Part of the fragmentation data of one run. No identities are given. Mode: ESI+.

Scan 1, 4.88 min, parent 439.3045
# above 20% of base peak
103.081 123.048 131.075 277.183
# below 20%
85.033 117.096 132.079 144.049 163.078 249.188 379.214 382.322 419.246 437.253

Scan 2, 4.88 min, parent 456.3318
# above 20% of base peak
131.075 389.254
# below 20%
103.081 110.077 117.095 132.077 156.080 189.116 331.209 454.328

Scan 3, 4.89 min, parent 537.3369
# above 20% of base peak
85.033 126.027 287.226 412.309 413.311
# below 20%
132.106 144.107 251.181 283.170 358.207 382.317 400.330 411.325 535.317

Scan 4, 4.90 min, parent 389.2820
# above 20% of base peak
133.106 145.106 157.106 159.121 197.136 227.147 245.157 335.239 353.250 354.252 371.260
# below 20%
199.152 211.152 229.162

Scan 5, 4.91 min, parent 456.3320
# above 20% of base peak
131.075 389.253
# below 20%
103.081 132.079 189.116 454.331

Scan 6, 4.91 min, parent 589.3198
# above 20% of base peak
421.238 464.220 465.227 466.234
# below 20%
299.141 346.194 348.210 392.199 405.207 406.214 407.217 422.241 447.217 467.237

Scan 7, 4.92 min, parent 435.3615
# above 20% of base peak
103.081 131.076 133.106 145.106 146.031 159.122 213.166 215.182 227.182 253.198 281.230 381.317 382.327
# below 20%
173.136

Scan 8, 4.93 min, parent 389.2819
# above 20% of base peak
107.090 119.090 133.106 145.105 147.121 159.122 161.137 207.142 213.167 247.173 261.188 353.250 355.266 373.277

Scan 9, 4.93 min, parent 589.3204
# above 20% of base peak
299.142 464.220 465.226 466.235 467.238
# below 20%
343.168 346.193 348.209 392.199 405.207 406.214 421.238 422.242 447.219

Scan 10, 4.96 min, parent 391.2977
# above 20% of base peak
105.075 107.091 119.090 133.106 145.105 147.121 159.121 161.137 207.141 213.167 247.172 261.188 355.266 373.276

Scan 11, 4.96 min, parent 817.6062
# above 20% of base peak
355.266 373.276 374.280
# below 20%
207.141 247.173 261.188 337.255 353.250 356.269 371.261 375.283

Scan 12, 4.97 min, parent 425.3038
# above 20% of base peak
353.249 354.252 371.260
# below 20%
145.107 157.105 159.121 185.136 245.156 247.171 253.198 259.169 335.240 355.266 373.278

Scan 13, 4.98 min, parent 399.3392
# above 20% of base peak
133.104 145.106 147.122 159.121 199.151 213.167 255.214 381.317
# below 20%
107.091 131.090 157.107 161.135 171.119 382.319

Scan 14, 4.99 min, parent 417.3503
# above 20% of base peak
105.075 107.090 119.089 145.105 147.120 159.121 161.138 199.153 213.168 227.182 255.215 381.319 382.322 399.329

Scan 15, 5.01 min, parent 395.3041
# above 20% of base peak
147.085 151.080 161.100 163.080 175.079 175.116 227.183 245.193 255.179 273.189 330.247 359.272 360.260 377.284

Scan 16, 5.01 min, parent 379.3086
# above 20% of base peak
72.087 81.075 95.091 109.105 113.064 133.107 154.090 194.122 227.183 245.193 263.205 344.262 361.288 362.272

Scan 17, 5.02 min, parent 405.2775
# above 20% of base peak
133.105 157.106 159.122 199.152 333.223 350.306 351.235 353.249 368.317 369.246 371.259 385.341 387.256 403.355

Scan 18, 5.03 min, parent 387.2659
# above 20% of base peak
95.090 105.075 107.091 109.106 121.106 133.106 135.122 145.106 147.121 159.122 161.136 211.152 353.248 355.266

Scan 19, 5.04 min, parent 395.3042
# above 20% of base peak
81.076 147.085 151.080 157.105 159.121 163.080 175.116 245.193 273.188 330.249 356.270 357.275 359.273 377.281

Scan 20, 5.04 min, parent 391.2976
# above 20% of base peak
135.121 147.121 159.121 161.137 355.266 356.270
# below 20%
133.105 145.106 149.137 173.137 195.142 199.152 213.168 337.255

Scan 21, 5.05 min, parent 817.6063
# above 20% of base peak
355.266 356.269 373.276
# below 20%
159.121 161.137 313.219 319.245 337.255 338.259 343.266 357.272 374.280 375.283 391.287

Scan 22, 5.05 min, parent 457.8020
# above 20% of base peak
149.100 389.253
# below 20%
105.076 119.089 131.075 133.105 135.120 147.123 159.121 161.137 355.263 390.258 445.207 447.244

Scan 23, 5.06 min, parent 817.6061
# above 20% of base peak
355.266 356.269 373.277
# below 20%
159.121 161.137 313.220 319.246 337.256 338.259 343.266 357.273 374.280 375.283 391.287

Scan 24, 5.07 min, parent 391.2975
# above 20% of base peak
133.106 135.121 145.106 147.122 159.121 161.137 173.137 337.257 355.266 356.270
# below 20%
119.090 195.142 199.152 213.168

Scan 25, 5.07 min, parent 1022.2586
# above 20% of base peak
355.266 356.269 373.277 374.280
# below 20%
337.256 338.259 357.272 375.284 391.287 392.291 409.297 817.583

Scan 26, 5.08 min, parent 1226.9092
# above 20% of base peak
355.266 373.277 374.280
# below 20%
337.255 356.269 357.273 375.282 391.287 392.290 409.297 817.584 818.588

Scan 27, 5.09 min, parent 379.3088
# above 20% of base peak
147.085 151.080 163.080 175.080 175.116 245.194 255.178 273.189 344.262 361.288
# below 20%
161.101 203.111 227.183 345.265

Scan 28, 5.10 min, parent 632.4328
# above 20% of base peak
131.075 355.266 356.270 373.277 447.245 465.255
# below 20%
159.121 299.143 337.256 374.279 429.232 448.248 466.258 483.266

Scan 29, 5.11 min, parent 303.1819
# above 20% of base peak
199.992 215.123 224.126 243.153
# below 20%
85.035 95.092 124.080 180.106 181.982 206.117 229.137 230.147 233.133 244.157

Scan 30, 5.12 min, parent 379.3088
# above 20% of base peak
147.085 151.080 161.100 163.080 175.079 175.116 203.110 245.193 255.179 273.189 344.261 361.288
# below 20%
345.265 362.289

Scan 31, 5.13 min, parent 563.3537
# above 20% of base peak
126.027 277.220 438.324 439.327
# below 20%
85.034 121.106 135.121 144.107 278.222 361.240 379.250 384.223 402.234 437.340

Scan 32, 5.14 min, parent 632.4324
# above 20% of base peak
335.239 353.251 354.254 355.266 356.270 371.261 373.276 426.254 445.228 463.240 465.253 481.250 482.252
# below 20%
447.244

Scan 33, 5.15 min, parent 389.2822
# above 20% of base peak
133.106 145.106 157.106 159.121 197.136 225.167 227.147 245.157 317.229 335.240 353.250 354.254 355.265 371.260

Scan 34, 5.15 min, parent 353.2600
# above 20% of base peak
143.090 145.105 157.105 183.120 185.136 199.152 209.136 225.168 227.147 235.152 245.157 253.161 271.172 297.188

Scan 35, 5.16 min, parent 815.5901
# above 20% of base peak
335.240 353.250 354.254 355.265 371.261 373.276 389.271
# below 20%
245.157 271.172 356.269 372.264 374.280 390.274 407.281

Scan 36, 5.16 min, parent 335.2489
# above 20% of base peak
183.121 209.136 227.146 317.230
# below 20%
143.090 155.090 157.107 171.120 185.136 194.114 199.152 210.140 263.184 291.217

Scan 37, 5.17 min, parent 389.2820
# above 20% of base peak
133.106 135.121 145.105 147.121 157.106 159.121 197.136 199.152 227.146 317.230 335.240 353.250 355.265 371.260

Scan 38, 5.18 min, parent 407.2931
# above 20% of base peak
197.136 199.153 213.167 243.141 307.246 325.255 335.240 353.250 354.254 371.260
# below 20%
145.105 147.121 159.122 227.147

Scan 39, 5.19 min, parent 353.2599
# above 20% of base peak
143.090 145.106 157.105 159.120 171.122 183.120 185.136 199.152 209.134 225.167 227.145 235.153 245.156 297.187

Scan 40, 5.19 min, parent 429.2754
# above 20% of base peak
85.034 121.106 133.106 135.122 137.101 144.106 147.121 213.167 231.177 249.188 333.207 351.219
# below 20%
107.090 119.090

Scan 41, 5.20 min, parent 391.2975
# above 20% of base peak
105.075 133.105 135.121 145.106 147.121 159.121 161.137 173.137 199.151 213.168 337.255 353.251 355.266 356.269

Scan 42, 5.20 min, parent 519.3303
# above 20% of base peak
447.295 448.299
# below 20%
449.301

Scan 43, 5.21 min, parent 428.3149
# above 20% of base peak
85.034 121.106 133.105 135.121 137.100 144.107 147.122 213.167 231.179 249.188 351.218
# below 20%
119.091 159.120 250.191

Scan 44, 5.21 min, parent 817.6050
# above 20% of base peak
355.266 356.269 373.276 374.280 391.287
# below 20%
159.121 337.256 338.259 353.251 357.273 371.261 375.283 389.271 392.290

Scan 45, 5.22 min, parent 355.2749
# above 20% of base peak
159.121 179.038
# below 20%
119.090 133.106 143.091 145.105 147.121 157.106 161.136 171.121 180.042 185.137 199.152 299.094

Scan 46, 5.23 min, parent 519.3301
# above 20% of base peak
447.295 448.298
# below 20%
389.253 449.302

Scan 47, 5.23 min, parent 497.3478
# above 20% of base peak
103.081 131.075 149.101
# below 20%
85.070 117.098 132.079 135.122 175.116 189.130 203.148 226.185 447.244 465.252 466.319

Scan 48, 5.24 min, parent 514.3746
# above 20% of base peak
131.075 259.184 447.295
# below 20%
103.081 112.117 116.075 117.095 132.078 146.101 175.136 189.116 260.186 287.179 389.254

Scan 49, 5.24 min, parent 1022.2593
# above 20% of base peak
355.266 373.276 374.280 391.286
# below 20%
337.255 343.267 356.269 357.271 375.282 392.290 393.292 817.582 818.588

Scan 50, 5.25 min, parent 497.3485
# above 20% of base peak
103.081 131.075
# below 20%
59.055 85.070 117.097 132.079 133.105 145.107 149.100 161.137 173.137 189.129 465.253 495.291

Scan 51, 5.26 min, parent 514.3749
# above 20% of base peak
131.075 447.294
# below 20%
103.081 112.116 117.096 132.078 175.138 188.075 189.118 259.184 287.180 337.255 355.266 370.243

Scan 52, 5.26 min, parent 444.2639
# above 20% of base peak
138.096 251.179
# below 20%
94.071 122.065 124.081 139.100 140.111 207.153 233.169 235.147 252.182 253.195 279.172 400.226

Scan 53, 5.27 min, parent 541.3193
# above 20% of base peak
138.096 251.179 263.142 279.174
# below 20%
116.075 120.085 131.075 132.107 140.112 207.153 235.148 252.181 280.176 426.244

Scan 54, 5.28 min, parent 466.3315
# above 20% of base peak
85.034 123.049 277.220 305.215 306.218 407.245 447.244
# below 20%
124.052 144.107 149.065 163.080 355.265 408.249 429.235

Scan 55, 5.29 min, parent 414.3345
# above 20% of base peak
85.034 133.106 135.122 147.122 149.101 159.122 161.137
# below 20%
95.091 107.091 121.104 144.106 145.107 199.152 213.168

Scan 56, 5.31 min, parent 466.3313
# above 20% of base peak
85.034 123.049 277.220 305.214
# below 20%
124.052 137.063 144.106 145.106 149.064 163.080 306.218 407.245 408.249 447.242

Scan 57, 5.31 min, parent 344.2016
# above 20% of base peak
222.189 239.150
# below 20%
95.090 105.074 111.032 119.090 133.104 139.025 155.147 223.174 240.153 240.200 241.146 280.175

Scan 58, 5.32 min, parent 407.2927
# above 20% of base peak
133.106 135.122 145.106 147.121 159.121 161.137 353.250 354.254 355.265 371.262
# below 20%
199.152 245.157 335.241 337.254

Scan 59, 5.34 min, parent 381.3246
# above 20% of base peak
135.085 151.079 163.079 275.204 292.231 346.277 347.279 363.303
# below 20%
147.084 149.101 175.115 247.209 257.192 364.305

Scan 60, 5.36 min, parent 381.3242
# above 20% of base peak
135.085 151.080 163.080 275.205 292.229 346.277 347.280 363.304 364.304
# below 20%
149.101 175.116 177.095 247.209 257.193

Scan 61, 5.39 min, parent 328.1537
# above 20% of base peak
208.103 215.111 238.114 245.122 259.118 268.124 298.135
# below 20%
209.110 216.119 229.109 239.120 257.121 269.129 275.133

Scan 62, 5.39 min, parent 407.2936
# above 20% of base peak
105.074 107.090 135.123 145.106 147.122 157.106 159.121 161.137 213.167 263.086 335.242 353.250 355.265 371.259

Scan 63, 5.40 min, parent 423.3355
# above 20% of base peak
114.096 115.092 131.122 145.106 147.084 147.121 157.103 229.199 257.194 353.249 355.267 371.261 387.304 405.314

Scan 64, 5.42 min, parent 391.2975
# above 20% of base peak
119.090 133.106 145.106 147.121 159.121 161.137 207.142 213.167 231.178 355.266 356.270
# below 20%
107.090 247.173 373.276

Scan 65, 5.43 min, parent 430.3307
# above 20% of base peak
85.034 287.225 325.242 355.266 356.269 373.276 411.222
# below 20%
144.107 145.106 147.121 159.121 161.137 223.209 247.173

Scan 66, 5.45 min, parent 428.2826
# above 20% of base peak
355.266 356.269
# below 20%
145.106 147.121 159.121 161.137 199.152 213.168 227.183 245.157 247.173 337.257 373.277 411.223

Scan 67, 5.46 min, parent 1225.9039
# above 20% of base peak
355.266 373.277 374.280 817.584
# below 20%
356.269 375.282 391.287 392.290 781.563 799.574 800.577 818.588 819.591

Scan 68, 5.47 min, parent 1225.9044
# above 20% of base peak
355.266 373.277 374.280 817.584
# below 20%
356.269 375.283 391.287 781.563 799.573 800.577 818.587 819.590

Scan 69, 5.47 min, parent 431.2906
# above 20% of base peak
355.267 356.270 411.223 429.234
# below 20%
85.034 145.105 147.121 159.122 199.152 213.168 227.184 357.272 393.213 412.226

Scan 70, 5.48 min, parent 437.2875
# above 20% of base peak
355.267 356.268 409.185 427.195
# below 20%
159.120 204.177 227.181 245.159 267.211 276.198 407.169 410.188 425.184 429.199

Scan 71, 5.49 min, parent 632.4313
# above 20% of base peak
355.266 356.270 465.255
# below 20%
299.143 337.256 357.273 373.276 374.281 429.233 447.244 448.249 466.258 483.266 484.270

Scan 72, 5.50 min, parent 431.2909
# above 20% of base peak
355.266 356.270 411.223 429.234
# below 20%
85.034 147.120 159.122 199.153 213.169 247.173 357.272 393.212 412.225 413.306

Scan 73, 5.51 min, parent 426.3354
# above 20% of base peak
355.266 356.269
# below 20%
133.106 145.106 147.121 159.122 161.137 199.152 213.168 245.157 247.173 261.188 373.277 411.222

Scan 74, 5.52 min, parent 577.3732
# above 20% of base peak
505.336 506.341
# below 20%
507.343

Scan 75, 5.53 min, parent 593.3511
# above 20% of base peak
180.106 303.173
# below 20%
124.080 181.109 304.177 343.168 344.174 468.251 469.254

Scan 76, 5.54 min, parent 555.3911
# above 20% of base peak
131.075
# below 20%
85.069 103.080 117.096 120.085 132.078 166.090 175.138 189.116 277.093 355.264 455.315 456.318 523.355

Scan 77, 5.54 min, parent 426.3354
# above 20% of base peak
355.267 356.270
# below 20%
135.120 145.105 147.121 159.122 161.137 199.150 213.167 245.156 261.189 337.255 373.276 411.223

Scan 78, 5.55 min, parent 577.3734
# above 20% of base peak
505.337 506.340
# below 20%
507.342

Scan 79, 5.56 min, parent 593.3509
# above 20% of base peak
180.106 303.173
# below 20%
124.080 181.109 301.157 304.177 305.186 343.168 344.174 345.181 468.251 469.253 470.267

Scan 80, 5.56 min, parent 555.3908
# above 20% of base peak
103.080 131.075
# below 20%
59.058 85.035 117.095 132.078 166.091 175.137 189.116 277.092 335.232 455.315 456.319 553.342

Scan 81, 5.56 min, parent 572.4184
# above 20% of base peak
103.080 131.075 505.336
# below 20%
85.069 117.096 132.078 175.138 180.107 189.116 247.156 471.283

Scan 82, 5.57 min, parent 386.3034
# above 20% of base peak
95.091 109.106 123.121 144.106 165.168 183.178
# below 20%
81.075 83.091 85.034 97.106 110.108 145.054 166.172 327.218

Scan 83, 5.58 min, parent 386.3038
# above 20% of base peak
81.076 95.091 109.106 123.121 144.106 165.168 183.179
# below 20%
67.061 83.091 85.034 96.094 97.107 110.109 229.111

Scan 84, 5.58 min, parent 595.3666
# above 20% of base peak
180.106 303.174
# below 20%
124.081 181.109 304.177 305.185 343.169 344.175 345.183 468.252 470.267

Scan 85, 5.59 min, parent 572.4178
# above 20% of base peak
131.075 505.337
# below 20%
103.080 115.080 117.096 132.078 175.137 180.107 189.115 219.163 247.159 411.201 429.206 471.280

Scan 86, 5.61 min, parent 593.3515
# above 20% of base peak
180.106 303.174
# below 20%
124.081 181.109 304.177 343.169 344.176 345.180 468.252 469.255

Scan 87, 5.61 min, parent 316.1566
# above 20% of base peak
180.107 240.059
# below 20%
95.091 109.105 121.102 124.083 138.095 147.123 161.138 181.109 196.069 222.048 224.061 258.068

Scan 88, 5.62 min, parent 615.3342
# above 20% of base peak
202.088 313.155 325.156
# below 20%
146.062 180.108 281.166 314.159 315.170 326.160 327.174 357.279 465.255 490.234 613.429

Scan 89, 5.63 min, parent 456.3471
# above 20% of base peak
85.034 121.106 135.121 144.106 277.219 379.251
# below 20%
109.106 147.121 149.100 149.137 165.132 259.209 278.222 361.239

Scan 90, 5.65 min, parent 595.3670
# above 20% of base peak
180.106 303.173
# below 20%
124.080 162.059 181.109 304.176 305.189 343.167 344.174 457.258 458.261 468.250 470.267

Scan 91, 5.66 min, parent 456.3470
# above 20% of base peak
85.034 121.105 135.121 144.106 277.219
# below 20%
95.091 133.106 147.121 149.100 149.137 259.209 278.223 361.239 379.250

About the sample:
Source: Mus musculus
MS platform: impact
Sample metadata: extract: 50% methanol; method: LC-MS C18 positive ESI, maXis Impact; time: day 49 post-infection; infection phase: post; health: Chagas disease (infected); latitude and longitude as deposited: 32.84 N, 117.26 W; treatment: Trypanosoma cruzi infection (CL+Luc); material: feces
Keywords: Chagas, fecal, Trypanosoma cruzi
